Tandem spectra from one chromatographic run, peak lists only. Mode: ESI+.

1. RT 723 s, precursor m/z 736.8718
158.972 (245), 226.963 (999), 242.932 (147), 362.946 (855), 430.936 (369), 432.942 (174), 498.924 (286), 499.932 (188), 566.917 (300), 702.911 (172)

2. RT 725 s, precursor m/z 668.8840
158.972 (218), 226.966 (999), 227.967 (93), 265.995 (103), 294.951 (169), 362.948 (489), 430.940 (520), 498.943 (130), 566.916 (366), 567.931 (144)

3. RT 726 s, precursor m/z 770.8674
158.975 (62), 226.967 (999), 227.970 (57), 294.961 (259), 362.950 (460), 363.952 (93), 430.942 (402), 431.939 (58), 498.936 (88), 566.920 (92)

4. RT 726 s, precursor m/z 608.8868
200.966 (999), 201.965 (156), 226.969 (530), 265.975 (436), 270.995 (174), 336.951 (959), 362.950 (174), 401.951 (346), 404.936 (227), 404.985 (149)

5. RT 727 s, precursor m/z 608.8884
200.966 (999), 226.966 (619), 265.982 (530), 336.951 (582), 362.957 (301), 401.960 (295), 404.944 (281), 405.016 (209), 447.928 (249), 472.930 (287)

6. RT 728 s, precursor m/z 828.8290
158.973 (340), 200.967 (401), 226.968 (999), 287.225 (223), 347.251 (223), 352.927 (398), 362.952 (503), 417.934 (207), 420.918 (350), 430.945 (449)

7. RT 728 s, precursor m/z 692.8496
158.972 (350), 200.965 (270), 216.937 (434), 226.969 (999), 336.954 (270), 362.957 (444), 408.930 (195), 430.951 (307), 502.903 (208), 540.916 (223)

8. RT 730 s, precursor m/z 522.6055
90.980 (335), 135.014 (630), 158.977 (402), 159.982 (355), 200.974 (496), 201.982 (496), 226.974 (999), 252.928 (322), 339.064 (282), 416.326 (349)

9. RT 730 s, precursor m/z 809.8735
150.139 (999), 226.972 (432), 265.980 (257), 336.952 (338), 362.952 (479), 401.971 (307), 430.953 (510), 472.936 (250), 472.963 (334), 498.944 (236)

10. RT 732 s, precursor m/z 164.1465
52.002 (207), 94.075 (201), 118.072 (175), 120.093 (907), 133.085 (144), 134.110 (999), 135.116 (887), 136.119 (144), 149.132 (169), 150.137 (215)

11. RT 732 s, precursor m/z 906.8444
158.980 (175), 226.975 (678), 362.963 (828), 430.957 (999), 431.964 (113), 498.953 (618), 566.942 (440), 634.936 (202), 770.927 (118), 838.912 (125)

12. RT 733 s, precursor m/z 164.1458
117.069 (164), 117.939 (198), 119.074 (181), 120.094 (293), 121.099 (155), 134.110 (863), 135.116 (999), 136.122 (166), 148.125 (485), 149.133 (522)

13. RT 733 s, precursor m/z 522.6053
200.162 (598), 200.974 (887), 213.037 (551), 298.950 (569), 316.117 (560), 324.194 (532), 410.871 (569), 477.329 (560), 479.079 (532), 520.637 (999)

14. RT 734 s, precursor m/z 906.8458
158.980 (296), 226.973 (815), 362.966 (700), 430.959 (999), 431.964 (137), 498.954 (803), 566.946 (256), 634.940 (276), 635.944 (125), 702.940 (330)

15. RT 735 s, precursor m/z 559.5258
135.020 (454), 200.972 (370), 216.948 (370), 226.973 (999), 294.963 (433), 351.157 (391), 352.936 (657), 473.288 (370), 557.435 (440), 557.515 (384)

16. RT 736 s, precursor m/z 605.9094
107.977 (203), 130.001 (999), 158.981 (300), 200.973 (673), 226.976 (629), 250.126 (173), 265.993 (335), 336.973 (203), 438.251 (179), 559.419 (185)

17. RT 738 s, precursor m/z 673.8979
106.963 (156), 158.979 (261), 200.976 (261), 226.979 (999), 265.992 (633), 268.930 (174), 300.148 (195), 307.000 (172), 336.967 (182), 352.939 (182)

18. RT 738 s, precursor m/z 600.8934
158.984 (225), 226.980 (999), 294.976 (172), 362.969 (393), 430.967 (490), 431.969 (236), 432.979 (99), 498.963 (224), 499.843 (104), 566.960 (134)

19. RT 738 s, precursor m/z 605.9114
130.002 (328), 158.982 (199), 200.977 (615), 226.981 (999), 232.930 (183), 265.995 (454), 312.350 (176), 336.961 (384), 336.989 (369), 459.364 (183)

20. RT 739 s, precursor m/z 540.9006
130.002 (279), 158.988 (160), 197.998 (222), 199.001 (138), 200.978 (999), 226.983 (518), 235.144 (155), 267.012 (165), 310.969 (148), 538.378 (176)

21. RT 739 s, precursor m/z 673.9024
158.982 (273), 200.974 (220), 226.982 (999), 265.994 (605), 298.954 (215), 336.966 (393), 362.974 (229), 389.259 (181), 404.969 (530), 430.969 (232)

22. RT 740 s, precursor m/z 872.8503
158.988 (200), 226.983 (999), 294.972 (218), 362.965 (391), 430.974 (244), 498.956 (224), 634.951 (251), 635.955 (171), 770.958 (175), 838.970 (151)

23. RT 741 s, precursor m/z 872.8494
226.982 (999), 295.972 (178), 362.971 (608), 430.974 (551), 498.976 (237), 566.959 (252), 605.991 (202), 634.982 (267), 695.112 (184), 702.952 (347)

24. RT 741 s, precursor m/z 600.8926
158.984 (271), 226.983 (999), 227.986 (124), 294.981 (168), 305.209 (75), 362.978 (558), 430.974 (369), 431.974 (117), 498.969 (186), 566.973 (137)

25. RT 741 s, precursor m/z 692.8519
158.984 (240), 216.953 (368), 226.983 (999), 271.017 (201), 294.983 (190), 336.982 (204), 352.944 (229), 404.965 (268), 430.985 (184), 689.550 (187)

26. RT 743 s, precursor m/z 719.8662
226.984 (999), 228.993 (188), 242.961 (334), 311.060 (337), 362.981 (498), 363.993 (229), 378.949 (369), 379.963 (220), 404.964 (340), 430.972 (211)

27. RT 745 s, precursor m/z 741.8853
158.987 (398), 174.962 (219), 226.984 (999), 266.002 (627), 333.998 (226), 336.978 (262), 405.047 (222), 430.977 (269), 470.002 (249), 472.979 (332)

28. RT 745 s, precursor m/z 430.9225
90.991 (117), 158.988 (999), 187.019 (33), 219.097 (36), 226.987 (265), 227.988 (32), 228.999 (48), 244.985 (31), 293.187 (38)

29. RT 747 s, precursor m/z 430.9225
90.989 (233), 124.068 (49), 158.989 (999), 159.987 (47), 226.989 (403), 227.991 (65), 230.096 (40), 241.093 (50), 311.343 (57), 429.386 (58)

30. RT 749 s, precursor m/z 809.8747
150.150 (291), 158.986 (331), 226.987 (999), 266.008 (425), 336.978 (231), 351.105 (217), 362.984 (371), 469.999 (208), 472.991 (342), 498.992 (331)

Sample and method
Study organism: Scleractinia
Mass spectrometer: maXis
Preparation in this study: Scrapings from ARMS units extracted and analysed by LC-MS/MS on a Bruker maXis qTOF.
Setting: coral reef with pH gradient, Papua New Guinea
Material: ARMS unit scrapings
Method: maXis qTOF LC-MS
Project: Papua New Guinea pH gradient ARMS
Repository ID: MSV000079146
